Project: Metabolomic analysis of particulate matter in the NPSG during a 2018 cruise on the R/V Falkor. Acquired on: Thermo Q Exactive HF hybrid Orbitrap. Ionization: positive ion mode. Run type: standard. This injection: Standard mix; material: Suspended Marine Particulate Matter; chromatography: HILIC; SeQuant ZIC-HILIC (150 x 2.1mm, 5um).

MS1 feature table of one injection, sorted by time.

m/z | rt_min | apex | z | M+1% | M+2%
95.024 | 19.86 | 4.0e4 | - | - | -
224.988 | 19.86 | 3.5e4 | - | - | -
376.233 | 19.86 | 3.3e4 | - | - | -
303.959 | 19.89 | 6.7e4 | - | - | -
245.935 | 19.89 | 4.3e4 | - | - | -
163.133 | 19.89 | 4.2e4 | - | - | -
187.945 | 19.89 | 3.8e4 | - | - | -
151.097 | 19.89 | 3.4e4 | - | - | -
238.951 | 19.92 | 6.8e4 | - | - | -
246.932 | 19.92 | 3.9e4 | - | - | -
269.138 | 19.95 | 3.3e4 | - | - | -
228.196 | 19.96 | 1.6e5 | - | - | -
195.088 | 19.96 | 1.3e5 | - | - | -
226.180 | 19.96 | 9.3e4 | - | - | -
244.191 | 19.96 | 9.2e4 | - | - | -
269.035 | 19.96 | 9.1e4 | - | - | -
199.169 | 19.96 | 5.9e4 | - | - | -
167.071 | 19.96 | 4.2e4 | - | - | -
105.034 | 19.96 | 3.9e4 | - | - | -
99.092 | 19.96 | 3.6e4 | - | - | -
219.047 | 19.96 | 3.5e4 | - | - | -
157.122 | 19.96 | 3.3e4 | - | - | -
122.970 | 19.98 | 5.4e4 | - | - | -
73.065 | 19.98 | 3.5e4 | - | - | -
303.926 | 20.03 | 3.9e4 | - | - | -
245.969 | 20.03 | 3.4e4 | - | - | -
240.986 | 20.04 | 3.5e4 | - | - | -
180.960 | 20.06 | 3.5e4 | - | - | -
122.969 | 20.09 | 4.7e4 | - | - | -
140.017 | 20.10 | 4.2e4 | - | - | -
166.098 | 20.10 | 3.3e4 | - | - | -
236.953 | 20.12 | 1.5e5 | - | - | -
138.066 | 20.12 | 3.7e4 | - | - | -
152.082 | 20.13 | 3.7e4 | - | - | -
114.055 | 20.19 | 3.5e4 | - | - | -
283.154 | 20.22 | 3.4e4 | - | - | -
239.985 | 20.24 | 1.2e5 | - | - | -
195.974 | 20.24 | 8.7e4 | - | - | -
70.066 | 20.24 | 8.4e4 | - | - | -
234.185 | 20.24 | 5.1e4 | - | - | -
